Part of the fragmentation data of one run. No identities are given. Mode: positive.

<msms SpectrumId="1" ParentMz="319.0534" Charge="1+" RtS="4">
<m_z>57.0706 76.9055 100.1223 105.8495 124.0231 199.1115 213.1286 231.9949 250.0055 255.0111 273.0216 296.0717 298.8755 301.1434</m_z>
<relInt>58 62 50 53 62 57 66 1000 689 323 239 77 60 95</relInt>
</msms>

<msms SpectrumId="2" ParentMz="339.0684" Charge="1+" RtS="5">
<m_z>84.9602 92.0508 96.0345 100.9784 102.9706 120.9810 138.9919 219.1014 220.9081 220.9256 220.9384 220.9493 250.2335 261.1125 288.0572 298.0423 301.6845 303.1591 306.0679 316.0524 317.2880 334.0623</m_z>
<relInt>593 38 39 37 150 74 42 40 161 89 134 96 42 36 278 179 50 40 124 1000 38 223</relInt>
</msms>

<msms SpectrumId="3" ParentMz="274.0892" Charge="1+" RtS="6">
<m_z>54.9312 57.0706 61.0403 84.9602 96.1214 137.1152 141.0004 158.0270 178.1423 195.2355 201.9384 214.0891 223.0424 231.9952 232.0476 232.9267 242.0689 250.0059 251.0735 258.8789 260.0791 260.1619</m_z>
<relInt>74 168 568 108 74 72 78 160 75 78 72 106 172 185 127 92 142 208 1000 79 90 72</relInt>
</msms>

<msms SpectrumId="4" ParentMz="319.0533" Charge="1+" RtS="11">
<m_z>50.9856 57.0705 117.9897 142.0119 148.9541 213.9845 231.9948 242.0494 250.0056 255.0109 273.0211 287.9150 296.0716 301.1440</m_z>
<relInt>70 74 62 67 76 75 886 77 1000 543 222 73 92 116</relInt>
</msms>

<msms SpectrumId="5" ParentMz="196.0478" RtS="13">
<m_z>57.0706 72.9378 90.9482 113.9639 119.9509 125.9643 131.9511 131.9743 136.0757 139.0697 143.9749 145.0008 149.9612 150.0915 154.9904 164.0708 167.9721 172.9524 172.9775 177.9671 178.1224 190.9881</m_z>
<relInt>577 101 58 1000 74 90 78 591 164 58 74 72 171 50 52 198 68 53 264 99 57 62</relInt>
</msms>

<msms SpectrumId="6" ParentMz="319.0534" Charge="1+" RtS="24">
<m_z>53.9151 57.0706 213.0912 229.8882 231.9948 250.0056 255.0109 273.0219 310.3447</m_z>
<relInt>51 68 71 57 1000 728 418 188 56</relInt>
</msms>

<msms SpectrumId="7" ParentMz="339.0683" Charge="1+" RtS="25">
<m_z>54.0512 61.9375 64.9276 82.9984 84.9602 102.9706 120.9810 157.0257 175.0630 206.9839 207.1721 217.9510 219.1874 219.2008 270.0477 272.7406 288.0573 298.0422 306.0676 316.0527 316.0742 334.0627</m_z>
<relInt>51 40 40 47 698 125 82 41 37 40 38 46 238 163 47 40 226 193 88 1000 48 232</relInt>
</msms>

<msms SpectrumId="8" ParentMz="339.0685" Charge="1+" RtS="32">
<m_z>56.8888 84.9602 102.9707 120.9810 146.0809 159.0804 184.9254 194.1023 220.0160 231.7945 261.1120 286.9745 288.0576 298.0417 304.6797 306.0678 316.0523 316.1980 334.0634</m_z>
<relInt>35 589 177 47 34 47 32 210 305 40 40 41 300 168 38 99 1000 38 206</relInt>
</msms>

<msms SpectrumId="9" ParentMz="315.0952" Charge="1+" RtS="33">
<m_z>84.0813 218.9836 220.8251 220.8387 236.0166 274.0685 291.9454 292.0791 309.9571 315.0944</m_z>
<relInt>32 223 45 57 34 86 42 1000 76 145</relInt>
</msms>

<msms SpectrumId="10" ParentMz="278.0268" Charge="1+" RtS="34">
<m_z>213.9843 216.1133 231.9949 236.9487 250.0054 255.0109 273.0214</m_z>
<relInt>76 68 1000 54 736 163 73</relInt>
</msms>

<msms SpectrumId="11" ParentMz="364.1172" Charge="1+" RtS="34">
<m_z>140.0165 201.1236 216.0171 220.9279 234.0279 244.0122 262.0229 272.0797 282.0651 290.0902 300.0748 318.0854 322.9363 323.0904</m_z>
<relInt>31 52 48 64 56 117 145 46 37 149 876 1000 34 43</relInt>
</msms>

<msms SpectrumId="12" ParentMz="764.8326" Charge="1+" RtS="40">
<m_z>90.9771 158.9642 220.9343 226.9515 288.9215 356.9082 362.9267 424.8961 492.8840</m_z>
<relInt>290 112 358 200 1000 146 40 332 42</relInt>
</msms>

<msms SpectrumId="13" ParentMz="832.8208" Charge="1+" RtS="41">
<m_z>90.9772 104.0451 158.9639 220.9206 220.9348 220.9452 220.9556 220.9652 226.9513 288.9217 356.9086 362.9259 424.8963 437.2171 492.8836 560.8664</m_z>
<relInt>254 31 108 152 345 50 60 45 200 1000 119 51 445 30 60 35</relInt>
</msms>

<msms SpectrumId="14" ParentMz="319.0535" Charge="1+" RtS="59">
<m_z>213.9842 220.9251 220.9411 220.9520 220.9625 231.9949 237.0003 250.0055 255.0109 273.0214 278.0263</m_z>
<relInt>72 85 32 49 33 1000 38 771 428 174 30</relInt>
</msms>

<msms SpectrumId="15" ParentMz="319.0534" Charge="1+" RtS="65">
<m_z>57.0706 213.9847 221.1292 231.9948 237.0005 240.0075 250.0054 255.0108 273.0215 296.0706</m_z>
<relInt>32 87 166 1000 44 37 905 391 159 61</relInt>
</msms>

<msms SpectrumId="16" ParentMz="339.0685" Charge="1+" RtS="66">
<m_z>84.9602 102.9707 120.9811 270.0479 288.0573 298.0417 306.0677 315.8857 316.0523 334.0630 339.0687</m_z>
<relInt>638 150 42 33 203 208 111 53 1000 199 56</relInt>
</msms>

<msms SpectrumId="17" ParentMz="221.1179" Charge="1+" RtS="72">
<m_z>74.0607 85.0289 87.0446 97.0288 99.0444 104.0532 105.0702 111.0445 133.0322 157.0075 161.0959 171.1253 175.0180 175.1116 176.1070 203.0133 203.0814 203.1064 203.1179 204.0659 205.0547 221.1171</m_z>
<relInt>145 234 185 212 291 220 143 142 148 164 248 142 295 158 146 174 476 262 341 142 148 1000</relInt>
</msms>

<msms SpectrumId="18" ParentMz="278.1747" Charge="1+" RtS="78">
<m_z>90.9481 123.9456 131.9501 144.9583 162.9682 173.9609 185.9609 187.9760 199.9767 201.9924 203.9712 213.9224 213.9840 217.9869 231.9326 231.9949 245.9822 250.0056 255.0106 273.0208 278.1748</m_z>
<relInt>15 14 17 28 22 31 20 21 69 17 18 48 25 20 19 454 18 362 62 34 1000</relInt>
</msms>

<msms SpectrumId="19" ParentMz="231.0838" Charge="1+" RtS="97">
<m_z>69.0706 86.0970 135.1170 141.0005 158.0271 214.0896 231.0843</m_z>
<relInt>42 1000 32 45 65 52 493</relInt>
</msms>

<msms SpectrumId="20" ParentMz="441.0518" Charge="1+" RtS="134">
<m_z>168.0652 211.0712 223.1077 226.0711 227.1023 237.0863 239.1022 241.1184 251.1030 253.1184 255.1333 258.0971 265.1188 267.1339 271.0923 283.1287 285.1444 297.1441 299.1234 313.1392 314.1474 441.0517</m_z>
<relInt>13 13 20 19 13 12 11 15 12 21 9 21 10 19 21 286 195 16 37 66 17 1000</relInt>
</msms>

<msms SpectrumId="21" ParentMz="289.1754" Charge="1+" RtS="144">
<m_z>176.0917 229.1337 257.1283</m_z>
<relInt>39 60 1000</relInt>
</msms>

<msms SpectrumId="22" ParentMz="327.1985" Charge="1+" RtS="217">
<m_z>119.0856 141.0370 145.1013 189.0912 216.8791 216.8925 217.0860 235.0963 241.1251 245.1174 263.0905 263.1271 267.0983 281.1010 291.1203 295.1297 309.0961 309.1119 309.1329 309.1469 309.1879 327.1974</m_z>
<relInt>121 156 124 138 295 160 139 122 109 145 170 122 198 109 156 265 115 110 159 126 239 1000</relInt>
</msms>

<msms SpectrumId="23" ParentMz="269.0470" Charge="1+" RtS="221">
<m_z>58.0659 93.0703 135.0805 149.0597 163.0753 177.0910 181.0860 191.0702 205.0861 205.1226 209.0811 209.1169 223.0964 223.1111 223.9891 233.0810 233.1174 251.0913 251.1264 251.1401 252.1232 269.0470</m_z>
<relInt>1000 43 44 42 73 52 51 60 57 46 73 40 69 48 446 50 45 105 83 69 67 318</relInt>
</msms>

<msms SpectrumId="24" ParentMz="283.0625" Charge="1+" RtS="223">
<m_z>60.0815 143.0732 205.0859 216.8428 219.1012 223.9890 265.1066 283.0617</m_z>
<relInt>201 52 31 124 39 1000 42 363</relInt>
</msms>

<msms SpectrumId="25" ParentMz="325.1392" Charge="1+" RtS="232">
<m_z>191.1069 201.0911 205.0863 215.1066 219.1019 220.9281 229.0859 233.0808 233.1166 243.1017 247.0965 261.1116 265.1064 265.1192 279.1199 280.1172 289.1052 293.1143 307.1172 307.1315 308.1130 325.1430</m_z>
<relInt>109 110 133 125 236 162 127 116 140 115 193 271 113 166 182 126 188 286 203 191 221 1000</relInt>
</msms>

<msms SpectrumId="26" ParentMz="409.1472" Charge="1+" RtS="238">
<m_z>216.0302 216.0436 227.1064 241.1227 243.1013 267.1017 271.0965 285.1110 299.1282 303.1226 313.1072 327.1230 345.1339 355.1175 359.1208 363.1457 373.0928 373.1256 377.1342 391.0999 391.1457 391.1824</m_z>
<relInt>1000 230 188 175 214 199 200 279 207 185 176 209 361 181 270 272 215 440 630 327 791 215</relInt>
</msms>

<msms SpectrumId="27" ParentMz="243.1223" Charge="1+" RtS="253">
<m_z>95.0860 99.0445 105.0702 109.0651 119.0857 121.1013 123.0806 137.0961 147.0804 151.0755 165.0548 165.0910 179.1067 183.0655 183.1015 193.0861 197.0960 207.1013 211.0601 215.1070 225.1119 243.1212</m_z>
<relInt>245 546 135 136 181 292 219 200 175 125 145 585 283 171 219 199 121 135 156 175 251 1000</relInt>
</msms>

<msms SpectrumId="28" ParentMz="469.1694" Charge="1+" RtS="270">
<m_z>255.1021 267.1009 269.1169 271.1333 295.0974 313.1063 327.1221 345.0974 345.1334 359.1123 373.1285 387.1437 391.1028 391.1394 405.1551 419.1382 433.1134 433.1494 437.1548 451.1253 451.1601 469.1676</m_z>
<relInt>388 365 347 347 348 411 431 440 402 380 540 620 445 488 563 491 472 613 634 653 763 1000</relInt>
</msms>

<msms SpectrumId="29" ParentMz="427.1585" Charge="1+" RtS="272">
<m_z>81.0341 141.0547 243.1017 257.1172 271.0961 285.1122 289.1070 303.1228 317.1024 331.1169 345.1328 349.0914 349.1278 359.1129 363.1054 363.1426 373.1272 377.1221 391.1376 409.1121 409.1469 427.1529</m_z>
<relInt>640 640 609 661 604 707 635 604 594 828 847 625 771 689 847 918 813 786 1000 632 892 805</relInt>
</msms>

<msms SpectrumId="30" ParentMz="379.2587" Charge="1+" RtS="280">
<m_z>213.0909 215.0200 227.1066 241.0854 241.1221 255.1016 269.1172 273.1112 287.1269 301.1042 315.1222 315.1581 333.1304 343.1161 343.1530 347.1230 347.1629 361.1017 361.1288 361.1651 361.2481 379.2587</m_z>
<relInt>50 197 43 42 41 44 50 50 66 53 72 43 71 52 61 45 45 47 113 74 182 1000</relInt>
</msms>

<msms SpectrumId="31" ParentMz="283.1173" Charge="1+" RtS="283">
<m_z>119.0857 133.1012 135.0804 163.0754 177.0909 191.0703 191.1067 195.1014 205.0861 205.1225 209.0808 219.1017 220.9355 223.0964 233.0807 237.1127 247.0961 247.1327 251.0907 265.1068 265.1418 283.1162</m_z>
<relInt>189 200 187 324 407 323 263 191 590 206 198 375 281 528 285 493 237 217 325 573 315 1000</relInt>
</msms>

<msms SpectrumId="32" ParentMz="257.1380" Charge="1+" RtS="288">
<m_z>101.0601 109.0652 111.0443 111.0808 113.0600 147.1167 151.0752 165.0907 175.1118 179.0703 179.1065 183.1016 193.1224 197.0808 211.1331 219.8064 221.1171 225.0762 229.1223 239.0917 239.1279 257.1361</m_z>
<relInt>204 153 192 214 296 81 95 93 154 123 99 82 402 95 163 123 246 136 80 89 273 1000</relInt>
</msms>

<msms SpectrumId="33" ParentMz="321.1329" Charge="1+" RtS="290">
<m_z>159.0804 173.0961 187.1116 201.0910 215.0707 215.1067 229.0861 229.1223 243.1015 247.0954 257.1165 261.0757 261.1105 275.0909 275.1269 279.1346 285.1116 285.1485 289.1212 303.1193 303.1563 321.1310</m_z>
<relInt>160 209 174 240 159 309 156 288 265 264 228 180 276 166 382 271 150 160 220 353 229 1000</relInt>
</msms>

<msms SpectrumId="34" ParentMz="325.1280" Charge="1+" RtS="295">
<m_z>159.0804 173.0961 177.0910 187.0754 191.1064 201.0908 205.0860 215.1065 219.1017 229.0858 233.0807 233.1173 247.0960 261.1119 265.1068 275.0905 279.1224 289.1429 293.0995 307.1163 307.1511 325.1268</m_z>
<relInt>201 220 254 228 244 270 324 204 435 223 266 293 375 357 439 251 408 238 320 503 279 1000</relInt>
</msms>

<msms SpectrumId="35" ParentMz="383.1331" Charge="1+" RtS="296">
<m_z>189.0912 217.0856 231.1016 245.0809 245.1173 259.0965 273.1120 277.1066 287.0910 291.1215 305.1012 319.1171 319.1527 323.1098 333.0967 337.1267 347.1121 347.1485 351.1039 365.1217 365.1580 383.1290</m_z>
<relInt>372 554 491 479 460 556 534 560 478 480 738 645 418 451 406 765 551 524 422 805 751 1000</relInt>
</msms>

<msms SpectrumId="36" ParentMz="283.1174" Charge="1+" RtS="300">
<m_z>135.0804 149.0963 161.0960 163.0752 177.0911 181.0857 191.0707 191.1068 195.1015 205.0862 209.0808 219.1018 223.0611 223.0963 233.0813 237.1119 247.0967 247.1334 251.0916 265.1069 265.1432 283.1161</m_z>
<relInt>257 176 183 366 414 188 248 258 228 608 229 281 177 495 269 372 191 211 395 549 340 1000</relInt>
</msms>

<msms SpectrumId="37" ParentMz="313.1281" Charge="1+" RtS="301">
<m_z>147.0804 175.0752 179.0703 189.0911 191.1065 193.0861 203.0703 203.1069 207.1015 217.0862 218.2586 218.2722 221.0808 235.0966 249.1124 253.1073 263.0913 267.1228 281.1017 295.1173 295.1518 313.1261</m_z>
<relInt>287 349 277 414 287 441 292 286 415 325 302 323 367 763 316 498 351 521 473 553 265 1000</relInt>
</msms>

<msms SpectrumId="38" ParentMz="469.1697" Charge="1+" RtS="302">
<m_z>213.0908 259.0963 271.0959 299.0909 313.1070 327.1226 331.1178 345.1331 359.1134 373.0916 373.1283 387.1072 387.1435 391.1356 401.1226 415.1394 419.1342 433.1494 437.1499 451.1225 451.1629 469.1641</m_z>
<relInt>533 568 697 539 586 612 643 611 847 542 821 598 696 1000 743 576 898 913 592 590 685 992</relInt>
</msms>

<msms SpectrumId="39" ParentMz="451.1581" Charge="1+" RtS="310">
<m_z>220.9486 285.1121 313.1437 327.1220 341.1025 341.1385 345.1328 359.1123 359.1496 373.1281 387.1422 387.1805 391.1396 401.1247 405.1549 415.1383 415.1748 419.1431 433.1145 433.1519 433.1890 451.1592</m_z>
<relInt>273 161 131 189 141 132 169 154 141 297 267 161 136 131 188 187 130 129 184 296 164 1000</relInt>
</msms>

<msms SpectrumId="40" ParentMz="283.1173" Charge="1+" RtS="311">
<m_z>135.0804 139.0753 149.0959 161.0962 163.0755 177.0912 181.0860 191.0701 191.1066 205.0860 205.1224 219.1015 219.1381 220.0289 223.0966 233.0810 237.1123 247.1326 251.0909 265.1069 265.1428 283.1162</m_z>
<relInt>191 462 160 192 298 377 197 260 278 457 165 230 197 252 372 263 380 211 442 457 340 1000</relInt>
</msms>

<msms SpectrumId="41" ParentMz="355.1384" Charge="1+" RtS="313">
<m_z>189.0909 203.1068 217.0857 220.9404 231.1014 235.0969 245.0808 245.1176 249.1123 259.0967 263.0914 273.1123 276.9973 277.1069 291.1220 295.1161 305.1019 309.1320 319.1175 323.1094 337.1269 355.1349</m_z>
<relInt>452 382 579 403 675 409 473 384 457 526 398 437 352 694 695 497 342 566 620 449 814 1000</relInt>
</msms>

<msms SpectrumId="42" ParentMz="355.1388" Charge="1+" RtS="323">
<m_z>189.0910 191.1065 203.1065 217.0859 217.1222 231.1018 235.0966 245.0811 249.1119 259.0965 263.0912 263.1280 277.1068 291.1221 295.1172 305.1018 309.1315 319.1175 323.1118 337.1275 337.1633 355.1351</m_z>
<relInt>426 315 328 452 304 611 403 364 462 481 478 324 767 562 535 462 405 399 514 797 323 1000</relInt>
</msms>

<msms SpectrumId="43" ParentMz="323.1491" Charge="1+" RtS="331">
<m_z>175.0754 189.0907 203.0703 203.1067 216.8526 216.8659 217.0858 217.1223 227.1065 231.1015 231.1375 245.0803 245.1171 259.1329 263.0911 263.1275 277.1066 277.1430 287.1270 305.1004 305.1375 323.1456</m_z>
<relInt>223 296 232 296 227 282 361 333 205 325 213 236 455 345 298 331 295 406 214 247 533 1000</relInt>
</msms>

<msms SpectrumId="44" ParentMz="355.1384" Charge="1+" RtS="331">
<m_z>175.0752 189.0910 217.0861 217.8215 231.1018 235.0968 237.1044 245.0811 249.1124 259.0965 263.0917 263.1279 277.1071 291.1223 295.1176 305.1018 309.1316 319.1166 323.1127 337.1269 337.1629 355.1370</m_z>
<relInt>436 520 648 520 729 412 518 495 571 613 533 419 930 607 645 541 647 408 660 743 678 1000</relInt>
</msms>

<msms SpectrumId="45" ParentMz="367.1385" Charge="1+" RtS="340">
<m_z>201.0911 215.1069 229.0861 229.1221 243.1016 247.0966 257.1169 261.1121 271.0964 275.1277 289.1068 289.1439 303.1223 303.1593 307.1165 321.1330 321.1693 331.1535 335.1111 349.1274 349.1643 367.1355</m_z>
<relInt>184 185 192 200 289 208 200 282 181 241 293 219 288 240 279 335 232 226 257 427 395 1000</relInt>
</msms>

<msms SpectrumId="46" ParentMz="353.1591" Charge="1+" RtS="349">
<m_z>215.1067 218.1115 219.1015 229.1224 233.1173 243.1016 247.0967 247.1331 257.1173 261.1123 275.1279 289.1430 293.1012 293.1380 307.1169 307.1529 317.1381 321.0964 321.1320 335.1112 335.1479 353.1566</m_z>
<relInt>507 377 329 398 422 325 349 451 384 435 642 528 332 388 352 430 396 376 377 345 676 1000</relInt>
</msms>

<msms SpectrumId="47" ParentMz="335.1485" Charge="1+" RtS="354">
<m_z>171.1169 187.1118 201.0912 201.1277 215.1067 217.1662 229.0859 229.1222 243.1011 243.1377 247.1326 257.1169 261.1120 271.1329 275.0900 275.1273 289.1068 289.1432 303.1200 317.1381 317.1734 335.1462</m_z>
<relInt>125 154 165 123 245 279 156 311 166 149 134 274 141 214 145 232 147 317 181 354 146 1000</relInt>
</msms>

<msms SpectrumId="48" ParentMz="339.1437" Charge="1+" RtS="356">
<m_z>173.0960 177.0910 191.1064 201.0910 205.0861 205.1223 215.1068 216.0586 219.1015 233.1172 243.1018 247.0965 247.1331 261.1122 275.1276 279.1228 289.1069 293.1381 307.1161 321.1324 321.1685 339.1407</m_z>
<relInt>265 226 223 322 226 229 281 369 398 406 217 309 229 455 286 414 310 411 345 425 336 1000</relInt>
</msms>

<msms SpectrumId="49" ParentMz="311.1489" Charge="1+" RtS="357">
<m_z>167.0700 173.0963 177.0910 191.0705 191.1066 201.0907 205.0861 205.1226 219.1014 233.0809 233.1172 247.0965 247.1332 251.0913 251.1276 261.1119 265.1083 265.1432 279.0850 279.1220 293.1378 311.1476</m_z>
<relInt>250 256 368 265 369 316 381 304 396 293 574 277 375 426 338 379 299 318 281 468 551 1000</relInt>
</msms>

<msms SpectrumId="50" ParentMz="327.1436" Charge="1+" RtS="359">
<m_z>107.0860 175.0754 189.0909 203.0701 203.1066 207.1013 217.0862 221.0813 221.1172 231.1018 235.0967 249.1122 253.1072 263.1274 267.1228 277.1072 281.1380 281.1540 291.1217 295.1175 309.1321 327.1422</m_z>
<relInt>306 388 700 328 484 535 667 345 742 454 711 1000 333 402 751 599 434 315 347 589 688 673</relInt>
</msms>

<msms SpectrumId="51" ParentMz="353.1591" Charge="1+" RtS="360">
<m_z>187.1119 201.0910 215.1066 219.1014 229.1225 233.1172 247.0963 247.1325 257.1168 261.1119 275.0910 275.1277 289.1432 293.1014 293.1366 303.1227 307.1536 317.1380 321.1317 335.1112 335.1483 353.1572</m_z>
<relInt>338 298 341 314 439 392 391 382 298 376 383 608 505 309 408 388 511 468 403 316 725 1000</relInt>
</msms>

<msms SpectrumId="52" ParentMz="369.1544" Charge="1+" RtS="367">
<m_z>187.1118 189.0910 203.1066 213.0909 217.0859 231.1013 245.1169 249.1123 259.0964 263.1280 273.1116 277.1069 291.1221 305.1014 305.1372 309.1310 319.1174 323.1481 333.1329 337.1270 351.1423 369.1510</m_z>
<relInt>342 384 406 370 448 646 647 496 499 444 420 507 798 349 511 590 626 484 436 733 900 1000</relInt>
</msms>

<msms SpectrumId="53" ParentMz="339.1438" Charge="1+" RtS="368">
<m_z>173.0962 177.0909 187.1118 201.0912 205.0856 215.1065 219.1014 229.0862 233.1174 243.1016 247.0970 247.1329 261.1119 265.1059 275.1277 279.1213 289.1070 293.1367 307.1152 321.1320 321.1679 339.1408</m_z>
<relInt>234 188 172 232 173 275 357 174 317 192 289 186 451 189 214 419 232 323 363 431 267 1000</relInt>
</msms>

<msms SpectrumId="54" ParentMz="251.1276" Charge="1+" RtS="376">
<m_z>119.0859 121.1015 145.0651 145.1012 149.0597 149.0961 163.0753 163.1114 173.0961 177.0909 187.1113 191.0703 191.1066 205.0860 205.1223 219.0294 219.0654 219.1015 233.0811 233.1172 233.1531 251.1267</m_z>
<relInt>74 74 71 104 73 103 123 84 124 137 98 180 306 101 225 75 85 138 93 235 71 1000</relInt>
</msms>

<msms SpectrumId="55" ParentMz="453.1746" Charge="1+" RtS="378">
<m_z>220.9460 255.1014 269.1177 301.1432 315.1219 329.1377 343.1167 357.1331 361.1276 375.1078 375.1424 389.1204 389.1584 393.1508 403.1382 403.1738 407.1695 417.1540 421.1493 435.1290 435.1658 453.1734</m_z>
<relInt>237 201 234 185 286 312 288 280 329 193 418 247 222 240 297 186 232 223 261 188 311 1000</relInt>
</msms>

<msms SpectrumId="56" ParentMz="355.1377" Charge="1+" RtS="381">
<m_z>173.0960 175.0749 203.0701 217.0857 231.1015 235.0965 245.0809 245.1171 249.1121 263.0916 263.1271 277.1072 277.1426 291.1225 295.1171 305.1017 305.1376 309.1306 323.1120 337.1259 337.1623 355.1370</m_z>
<relInt>491 439 521 591 667 683 607 534 700 716 451 897 514 465 686 447 519 522 797 587 576 1000</relInt>
</msms>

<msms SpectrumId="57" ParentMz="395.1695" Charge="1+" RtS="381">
<m_z>215.1068 229.1222 243.1016 243.1375 257.1170 271.1325 275.1274 285.1121 289.1066 289.1430 299.1279 303.1217 303.1581 317.1379 331.1537 335.1474 345.1331 349.1631 359.1487 363.1423 377.1591 395.1679</m_z>
<relInt>242 222 218 197 246 286 199 252 197 255 322 314 235 506 344 252 260 260 238 383 510 1000</relInt>
</msms>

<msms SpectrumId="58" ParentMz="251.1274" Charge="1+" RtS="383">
<m_z>107.0860 111.0443 121.0651 131.0857 145.1011 149.0597 149.0962 163.0753 163.1117 173.0962 177.0547 177.0909 191.0702 191.1066 195.0652 205.0862 205.1223 219.0654 219.1016 223.1332 233.1172 251.1263</m_z>
<relInt>73 93 83 101 87 202 134 172 100 113 91 123 261 359 125 98 224 86 144 73 219 1000</relInt>
</msms>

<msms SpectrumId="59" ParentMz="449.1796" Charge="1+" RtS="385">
<m_z>220.9621 241.1220 255.1012 255.1377 311.1273 329.1377 343.1539 353.1379 357.1328 357.1697 371.1495 385.1645 389.1589 399.1436 403.1754 413.1594 417.1167 417.1543 431.1342 431.1705 431.2060 449.1786</m_z>
<relInt>203 100 96 94 129 124 133 94 143 118 198 110 154 157 153 116 98 195 118 243 130 1000</relInt>
</msms>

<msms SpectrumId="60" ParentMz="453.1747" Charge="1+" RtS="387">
<m_z>83.0498 283.1328 287.1281 297.1125 301.1431 315.1230 329.1388 343.1175 357.1325 357.1704 361.1268 375.1437 389.1237 389.1595 393.1548 403.1386 407.1342 417.1537 417.1888 421.1480 435.1649 453.1736</m_z>
<relInt>184 192 211 252 189 216 201 242 291 201 252 484 200 280 205 268 201 230 274 270 416 1000</relInt>
</msms>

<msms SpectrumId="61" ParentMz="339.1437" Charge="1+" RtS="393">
<m_z>173.0963 191.1066 201.0912 205.0859 205.1223 215.1066 219.1014 229.0860 233.1174 243.1017 247.0966 247.1329 261.1121 261.1478 275.1276 279.1217 289.1071 293.1376 307.1162 321.1320 321.1682 339.1411</m_z>
<relInt>176 217 218 182 177 195 331 173 239 161 291 157 341 148 154 361 169 246 286 258 257 1000</relInt>
</msms>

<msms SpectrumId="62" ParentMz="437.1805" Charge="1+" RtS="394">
<m_z>220.9545 253.1222 295.1332 299.1284 313.1427 327.1223 331.1530 341.1375 345.1327 359.1480 373.1277 373.1640 377.1222 377.1593 387.1432 391.1737 401.1601 401.1947 405.1543 419.1691 419.2052 437.1786</m_z>
<relInt>182 149 155 183 297 211 184 257 218 364 159 327 149 265 234 213 201 162 243 397 179 1000</relInt>
</msms>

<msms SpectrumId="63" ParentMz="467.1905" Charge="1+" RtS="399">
<m_z>255.1016 297.1122 311.1273 329.1391 343.1179 343.1540 357.1328 361.1266 371.1478 375.1423 389.1229 389.1586 399.1422 403.1386 417.1171 417.1543 421.1846 431.1687 435.1277 435.1646 449.1792 467.1889</m_z>
<relInt>259 271 279 350 313 301 292 259 356 340 310 529 306 309 280 311 290 281 259 426 500 1000</relInt>
</msms>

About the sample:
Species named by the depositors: Synechococcus and Environmental
Acquired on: Q-Exactive HF
Preparation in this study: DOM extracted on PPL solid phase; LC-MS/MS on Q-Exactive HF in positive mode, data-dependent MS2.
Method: Q-Exactive HF, positive mode, MS2
Title: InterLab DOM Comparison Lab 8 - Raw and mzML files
